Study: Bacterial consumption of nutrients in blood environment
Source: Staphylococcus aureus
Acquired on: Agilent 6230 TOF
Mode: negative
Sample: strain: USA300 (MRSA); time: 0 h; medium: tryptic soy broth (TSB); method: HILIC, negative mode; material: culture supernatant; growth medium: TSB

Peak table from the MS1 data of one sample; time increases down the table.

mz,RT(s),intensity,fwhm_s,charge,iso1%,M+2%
327.065,694,2.0e4,6,-,-,-
729.402,694,1.9e4,6,1,49,-
501.184,694,1.8e4,8,-,-,-
401.178,694,1.2e4,7,-,-,-
676.323,694,1.1e4,5,1,63,-
582.356,694,1.0e4,6,-,-,-
403.167,694,8.9e3,13,-,-,-
505.277,694,8.6e3,10,-,-,-
389.035,694,7.4e3,4,-,-,-
608.307,694,6.6e3,11,-,-,-
400.176,695,4.7e4,9,1,23,39
642.294,695,4.6e4,10,1,37,-
624.281,695,3.4e4,6,1,36,-
426.269,695,2.9e4,7,1,30,-
532.285,695,2.7e4,5,-,-,-
658.360,695,2.3e4,11,1,41,-
275.053,695,1.8e4,7,-,-,-
628.348,695,1.7e4,12,1,49,-
442.260,695,1.6e4,11,-,-,-
201.122,695,1.4e4,11,-,-,-
486.238,695,1.2e4,5,-,-,-
665.339,695,1.1e4,5,-,-,-
447.256,695,1.0e4,6,-,-,-
242.942,695,9.7e3,5,-,-,-
643.365,695,9.4e3,9,-,-,-
424.153,695,8.0e3,7,-,-,-
937.522,695,8.0e3,4,-,-,-
1021.637,695,7.9e3,8,-,-,-
573.305,695,6.6e3,5,-,-,-
310.150,696,5.3e4,6,1,18,50
367.175,696,4.3e4,5,-,-,-
614.333,696,4.2e4,12,-,-,-
810.452,696,2.4e4,8,1,50,-
355.231,696,2.0e4,9,-,-,-
449.175,696,1.5e4,8,-,-,-
616.322,696,1.1e4,13,-,-,-
343.043,696,1.1e4,7,-,-,-
605.259,696,1.0e4,4,-,-,-
725.386,696,1.0e4,6,-,-,-
497.172,697,5.8e4,13,-,-,-
313.184,697,5.5e4,9,1,20,-
322.068,697,5.1e4,16,-,-,-
523.265,697,4.7e4,8,1,28,35
372.223,697,4.0e4,10,-,-,-
203.055,697,2.7e4,9,-,-,-
230.075,697,2.6e4,9,-,-,-
646.310,697,2.5e4,16,1,34,-
753.431,697,2.0e4,9,1,49,-
615.323,697,1.6e4,8,-,-,-
661.287,697,1.6e4,5,-,-,-
260.135,697,1.4e4,6,-,-,-
357.139,697,1.2e4,13,-,-,-
441.195,697,1.2e4,11,-,-,-
277.186,697,1.2e4,7,-,-,-
601.283,697,1.1e4,6,-,-,-
443.261,697,1.0e4,14,-,-,-
491.262,697,9.3e3,12,-,-,-
205.055,697,8.9e3,11,-,-,-
715.375,697,8.8e3,11,-,-,-
499.173,697,8.2e3,9,-,-,-
541.294,697,7.9e3,6,-,-,-
299.049,697,7.5e3,8,-,-,-
694.326,697,6.9e3,8,-,-,-
648.327,697,6.8e3,9,-,-,-
832.423,698,3.4e4,7,1,44,23
213.084,698,2.9e4,12,-,-,-
521.283,698,2.3e4,13,-,-,-
293.133,698,2.2e4,14,-,-,-
415.182,698,2.2e4,10,-,-,-
211.082,698,1.8e4,10,-,-,-
119.946,698,1.6e4,14,-,-,-
347.162,698,1.5e4,5,-,-,-
471.214,698,1.4e4,6,-,-,-
672.347,698,1.1e4,8,-,-,-
475.236,698,1.1e4,8,-,-,-
636.404,698,9.8e3,15,-,-,-
611.298,698,9.2e3,5,-,-,-
351.086,698,9.1e3,15,-,-,-
337.163,699,4.5e4,10,-,-,-
386.239,699,3.6e4,9,1,23,-
407.215,699,2.6e4,11,-,-,-
517.282,699,2.4e4,10,-,-,-
326.147,699,2.1e4,15,1,23,-
339.158,699,1.6e4,7,-,-,-
586.352,699,1.6e4,9,-,-,-
539.276,699,1.3e4,10,-,-,-
245.024,699,1.3e4,14,-,-,-
492.257,699,1.3e4,9,-,-,-
474.241,699,1.2e4,7,-,-,-
566.290,699,1.1e4,7,-,-,-
409.188,699,1.1e4,6,-,-,-
496.244,699,9.6e3,12,-,-,-
618.331,699,9.4e3,12,-,-,-
247.058,699,9.2e3,21,-,-,-
518.278,699,8.5e3,6,-,-,-
238.930,699,7.6e3,15,-,-,-
700.332,699,7.3e3,5,-,-,-
269.096,699,7.1e3,5,-,-,-
543.296,700,5.0e4,9,1,39,-
422.216,700,3.5e4,9,-,-,-
